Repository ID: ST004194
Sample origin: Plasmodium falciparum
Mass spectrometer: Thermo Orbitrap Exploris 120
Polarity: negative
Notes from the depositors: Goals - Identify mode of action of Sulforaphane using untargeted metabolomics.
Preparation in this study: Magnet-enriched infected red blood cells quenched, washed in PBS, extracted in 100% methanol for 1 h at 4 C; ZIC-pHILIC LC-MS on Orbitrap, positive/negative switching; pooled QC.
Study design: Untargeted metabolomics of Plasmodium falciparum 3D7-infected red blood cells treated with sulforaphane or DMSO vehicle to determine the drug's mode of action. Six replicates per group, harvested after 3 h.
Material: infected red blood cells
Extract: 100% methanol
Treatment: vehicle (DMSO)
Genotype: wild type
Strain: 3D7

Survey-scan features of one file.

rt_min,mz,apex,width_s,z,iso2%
0.16,114.936,4.5e5,22,-,-
0.18,194.868,1.3e5,9,-,-
0.18,196.867,9.8e4,11,-,-
0.27,106.944,3.3e5,6,-,-
0.27,132.868,1.3e5,6,-,-
0.42,93.020,6.6e4,13,-,-
0.47,106.944,1.3e5,11,-,-
0.47,132.868,8.1e4,11,-,-
0.70,114.936,2.9e5,15,-,-
0.71,93.020,8.4e4,30,-,-
0.88,116.929,4.3e5,79,-,-
0.90,114.936,2.5e5,20,-,-
1.16,94.981,4.4e5,37,-,-
1.45,114.936,2.6e5,22,-,-
1.59,116.929,3.9e5,41,-,-
1.73,114.936,2.4e5,6,-,-
1.77,94.981,5.7e5,29,-,-
1.96,114.936,2.3e5,13,-,-
2.02,94.981,6.1e5,4,-,-
2.02,198.954,8.9e4,71,-,-
2.08,94.981,6.1e5,4,-,-
2.09,76.970,7.0e4,76,-,-
2.15,94.981,6.5e5,6,-,-
2.20,194.906,9.9e4,6,-,-
2.20,647.242,6.4e4,9,-,-
2.22,83.058,2.8e5,3,-,-
2.22,531.384,7.2e4,7,-,-
2.23,85.949,4.6e5,3,-,-
2.23,663.426,1.6e5,6,1,-
2.23,691.457,6.5e4,8,-,-
2.25,677.443,1.3e5,8,1,-
2.25,307.212,9.9e4,14,-,-
2.25,307.166,7.3e4,12,-,-
2.25,342.134,6.5e4,8,-,-
2.26,771.566,1.7e5,10,-,-
2.26,295.182,8.8e4,13,-,-
2.26,93.021,8.6e4,92,-,-
2.26,74.025,8.5e4,12,-,-
2.26,382.206,6.6e4,7,-,-
2.28,83.170,6.7e5,5,-,-
2.28,293.196,1.7e5,18,-,-
2.28,88.616,1.3e5,5,-,-
2.28,125.900,1.0e5,26,-,-
2.28,328.155,1.0e5,19,-,-
2.28,874.462,8.8e4,11,1,-
2.28,399.188,7.9e4,11,-,-
2.28,692.495,6.8e4,7,-,-
2.29,85.725,7.1e5,5,-,-
2.29,783.520,2.0e5,13,-,-
2.29,785.535,1.1e5,7,-,-
2.29,327.181,9.2e4,14,-,-
2.31,88.392,3.1e5,11,-,-
2.31,731.487,1.8e5,13,1,-
2.31,727.529,1.1e5,9,-,-
2.31,817.504,1.0e5,9,-,-
2.31,801.555,9.9e4,16,-,-
2.31,495.323,9.7e4,12,-,-
2.31,185.106,9.4e4,7,-,-
2.31,471.289,9.3e4,9,2,-
2.31,871.443,7.8e4,10,-,-
2.32,85.837,3.7e5,10,-,-
2.32,917.641,3.1e5,15,1,35
2.32,819.519,3.1e5,10,1,-
2.32,757.504,3.1e5,12,-,-
2.32,279.180,2.7e5,18,-,-
2.32,791.488,2.6e5,11,1,-
2.32,460.297,2.6e5,8,2,-
2.32,847.445,2.5e5,7,1,-
2.32,88.503,1.5e5,10,-,-
2.32,470.281,1.5e5,8,-,-
2.32,392.255,1.2e5,15,-,-
2.32,845.428,9.7e4,5,-,-
2.32,285.134,7.6e4,7,-,-
2.32,220.147,7.6e4,11,-,-
2.32,641.573,6.8e4,9,-,-
2.34,82.834,7.6e5,11,-,-
2.34,489.278,7.1e5,12,1,-
2.34,86.061,7.1e5,12,-,-
2.34,514.333,6.8e5,12,1,-
2.34,832.514,4.7e5,14,-,-
2.34,473.283,4.6e5,13,1,-
2.34,85.501,4.2e5,10,-,-
2.34,721.503,3.2e5,11,-,-
2.34,82.946,3.1e5,10,-,-
2.34,653.302,2.3e5,12,1,-
2.34,493.336,2.2e5,12,1,-
2.34,909.551,2.2e5,12,1,-
2.34,319.231,2.0e5,18,-,-
2.34,85.613,2.0e5,10,-,-
2.34,781.505,1.9e5,11,-,-
2.34,479.320,1.9e5,8,-,-
2.34,455.280,1.9e5,13,-,-
2.34,83.281,1.6e5,11,-,-
2.34,88.616,1.5e5,6,-,-
2.34,82.611,1.5e5,11,-,-
2.34,85.277,1.3e5,9,-,-
2.34,622.488,1.2e5,15,-,-
2.34,717.471,1.2e5,5,-,-
2.34,461.249,1.2e5,6,-,-
2.34,125.899,9.3e4,10,-,-
2.34,389.270,9.0e4,25,-,-
2.34,804.482,8.4e4,7,-,-
2.34,765.472,7.7e4,9,-,-
2.35,883.535,7.1e5,13,1,-
2.35,833.519,5.9e5,16,-,-
2.35,783.500,5.8e5,16,-,-
2.35,780.483,4.0e5,13,1,-
2.35,857.519,4.0e5,16,1,-
2.35,864.569,3.0e5,43,-,-
2.35,86.173,2.9e5,36,-,-
2.35,911.566,2.8e5,27,1,-
2.35,756.482,2.3e5,12,1,-
2.35,855.503,2.1e5,12,1,-
2.35,446.281,1.7e5,7,-,-
2.35,873.459,1.7e5,9,-,-
2.35,881.520,1.7e5,8,1,-
2.35,691.492,1.6e5,11,-,-
2.35,86.172,1.6e5,12,-,-
2.35,89.836,1.3e5,14,-,-
2.35,86.285,1.3e5,47,-,-
2.35,474.257,1.2e5,10,2,-
2.35,854.498,1.1e5,15,-,-
2.35,755.487,1.1e5,7,-,-
2.35,725.512,9.5e4,6,-,-
2.35,842.520,9.4e4,10,-,-
2.35,741.471,8.5e4,9,-,-
2.37,859.535,7.1e5,12,1,-
2.37,392.761,3.8e5,10,-,-
2.37,403.753,2.4e5,10,2,-
2.37,459.289,2.3e5,9,2,-
2.37,830.499,1.7e5,13,-,-
2.37,555.442,1.6e5,19,-,-
2.37,747.461,1.2e5,8,-,-
2.37,92.726,9.2e4,16,-,-
2.37,702.516,9.2e4,9,-,-
2.37,669.451,8.2e4,5,-,-
2.37,847.534,7.5e4,5,-,-
2.37,353.342,6.9e4,10,-,-
2.37,824.510,6.6e4,9,-,-
2.38,885.550,5.5e5,25,1,24
2.38,90.060,3.3e5,17,-,-
2.38,759.501,2.6e5,18,-,-
2.38,367.358,1.5e5,42,-,-
2.38,400.253,1.4e5,26,-,-
2.38,874.510,1.1e5,13,-,-
2.38,693.451,7.8e4,6,-,-
2.38,87.505,7.6e4,14,-,-
2.40,339.200,5.3e5,15,-,-
2.40,807.501,4.3e5,12,-,-
2.40,416.761,2.2e5,14,2,-
2.40,655.422,2.0e5,12,1,-
2.40,831.503,1.7e5,15,-,-
2.40,790.553,1.4e5,13,-,-
2.40,391.753,1.1e5,24,-,-
2.40,427.285,1.1e5,13,-,-
2.40,87.169,8.9e4,11,-,-
2.41,404.761,4.3e5,16,2,-
2.41,838.560,4.1e5,34,-,-
2.41,721.482,3.1e5,16,1,-
2.41,698.486,2.0e5,12,-,-
2.41,396.218,1.9e5,38,-,-
2.41,87.393,1.8e5,22,-,-
2.41,724.501,1.8e5,20,-,-
2.41,353.200,1.5e5,18,-,-
2.41,90.171,1.4e5,14,-,-
2.41,367.224,1.3e5,16,-,-
2.41,393.769,1.2e5,20,-,-
2.41,379.753,8.6e4,17,-,-
2.41,602.346,8.3e4,8,-,-
2.43,863.566,6.0e5,35,-,-
2.43,325.184,5.9e5,28,1,-
2.43,699.498,5.1e5,73,1,-
2.43,695.466,4.3e5,18,1,-
2.43,313.079,1.6e5,36,-,-
2.43,719.467,1.2e5,10,1,-
2.43,390.745,1.1e5,9,-,-
2.43,327.291,8.9e4,11,-,-
2.43,614.347,7.6e4,6,-,-
2.43,586.352,6.7e4,7,-,-
2.43,400.289,6.4e4,10,-,-
2.44,671.466,6.0e5,19,1,-
2.44,777.523,2.0e5,10,1,-
2.44,457.296,1.2e5,19,-,-
2.44,395.244,8.3e4,10,-,-
2.46,723.497,4.3e5,16,-,-
2.46,717.485,3.8e5,11,1,-
2.46,697.482,3.0e5,36,-,-
2.47,789.549,6.9e5,63,-,-
2.47,311.169,5.5e5,26,1,-
2.47,839.564,2.0e5,35,-,-
2.47,393.263,1.8e5,16,-,-
2.47,865.573,1.1e5,16,-,-
2.49,317.139,3.0e5,26,-,-
2.49,309.175,2.2e5,13,-,-
2.49,749.490,8.4e4,5,-,-
2.49,546.321,6.8e4,9,-,-
2.51,91.175,3.8e5,5,-,-
2.51,337.206,1.2e5,15,-,-
2.51,509.477,1.2e5,13,-,-
2.51,383.353,7.9e4,11,-,-
